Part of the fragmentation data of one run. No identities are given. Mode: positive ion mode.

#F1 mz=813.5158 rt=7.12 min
226.9543, 262; 246.1051, 341; 263.1466, 319; 331.1998, 699; 331.2408, 262
332.2033, 470; 333.2058, 272; 359.1974, 434; 360.1934, 269; 444.2488, 914
445.2533, 807; 575.2778, 244; 694.3342, 419; 695.3540, 247; 809.4883, 1000
810.4875, 710; 811.5007, 452; 813.5188, 366

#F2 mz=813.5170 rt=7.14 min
218.1161, 340; 228.1018, 723; 246.1101, 320; 262.1438, 498; 331.1669, 344
331.1996, 530; 332.2114, 352; 359.1951, 684; 360.1965, 285; 444.2487, 830
445.2543, 324; 543.3156, 368; 646.3403, 304; 713.3798, 387; 809.4858, 1000
810.4907, 933; 811.5009, 451; 813.5160, 486

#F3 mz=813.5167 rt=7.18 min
228.1033, 128; 246.1102, 238; 262.1425, 272; 263.1424, 125; 331.1648, 267
331.2012, 468; 332.1646, 214; 332.2062, 577; 359.1938, 253; 444.2464, 683
445.2512, 427; 446.2540, 569; 543.3135, 116; 809.4879, 1000; 809.5735, 173
810.4951, 943; 811.4921, 436; 813.5131, 210

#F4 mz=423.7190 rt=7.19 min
107.9704, 24; 114.0959, 22; 140.1428, 23; 142.0926, 25; 246.1216, 24
287.1012, 23; 288.9229, 41; 306.1372, 25; 308.9120, 25; 315.1383, 36
321.0237, 25; 356.1562, 33; 361.2609, 37; 375.2004, 24; 403.6552, 24
417.2038, 49; 421.2810, 61; 423.7206, 1000

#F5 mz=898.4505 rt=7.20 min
830.4670, 1000; 831.4716, 361; 832.4671, 174; 833.4808, 60; 852.4630, 32

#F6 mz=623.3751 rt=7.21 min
161.1049, 115; 165.1365, 94; 174.1519, 104; 211.0887, 85; 227.9625, 83
272.1226, 83; 277.1493, 85; 304.8396, 94; 322.1266, 87; 415.7407, 83
424.2083, 183; 431.7102, 94; 441.1988, 92; 475.9896, 85; 480.6865, 100
539.9992, 156; 552.3721, 90; 623.3752, 1000

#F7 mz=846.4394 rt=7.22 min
468.1900, 47; 648.3529, 48; 659.4148, 42; 661.3852, 43; 662.3154, 45
663.3795, 48; 713.4395, 47; 714.4730, 39; 729.3530, 40; 747.3697, 68
748.4371, 63; 757.4648, 81; 758.4775, 94; 808.0033, 76; 842.5231, 92
843.5314, 93; 844.4877, 61; 846.4417, 1000

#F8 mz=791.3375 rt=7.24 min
220.0930, 45; 333.1771, 38; 366.0646, 28; 368.0643, 31; 481.1409, 31
490.2509, 37; 579.2047, 29; 581.1942, 27; 676.2553, 372; 677.2604, 179
678.2538, 554; 679.2595, 178; 680.2627, 41; 789.3398, 807; 791.3413, 1000

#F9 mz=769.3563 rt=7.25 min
170.1175, 80; 180.1048, 136; 181.1066, 86; 198.1127, 188; 212.9931, 73
214.1425, 358; 283.2032, 275; 298.0793, 68; 300.0755, 78; 311.1971, 381
313.2054, 77; 316.0943, 74; 365.1781, 92; 423.7202, 164; 424.2800, 175
442.2924, 224; 767.3599, 735; 769.3558, 1000

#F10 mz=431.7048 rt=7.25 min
125.0293, 99; 149.0953, 95; 179.0398, 150; 196.1329, 154; 220.1699, 171
299.0435, 102; 308.0977, 114; 313.1640, 95; 360.9010, 123; 361.2491, 205
373.1653, 256; 373.6655, 159; 374.1292, 102; 374.6728, 144; 424.2251, 110
429.3173, 1000; 429.7522, 125; 431.7083, 795

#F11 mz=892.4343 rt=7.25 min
315.1043, 63; 421.4543, 65; 438.9112, 58; 468.1784, 59; 486.0649, 66
597.2902, 167; 598.3000, 74; 623.3558, 57; 625.2555, 62; 625.2903, 103
693.3147, 58; 750.3748, 138; 751.3843, 117; 830.4659, 1000; 832.4761, 90
846.4382, 76; 889.5663, 65; 892.4376, 263

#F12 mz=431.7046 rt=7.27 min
158.9658, 91; 254.1515, 84; 289.1262, 81; 335.6800, 93; 362.2647, 94
363.1881, 83; 373.6692, 167; 374.1681, 112; 374.6640, 151; 375.1692, 91
381.6969, 102; 411.1464, 143; 412.1458, 84; 423.7110, 84; 429.2655, 83
429.3178, 1000; 429.7278, 81; 431.7071, 370

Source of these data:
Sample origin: Cyanobacteria
Acquired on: maXis
Preparation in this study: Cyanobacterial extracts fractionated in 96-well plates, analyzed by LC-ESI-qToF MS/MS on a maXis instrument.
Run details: method: LC-ESI-qToF MS/MS, maXis
Data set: Cyanobacteria
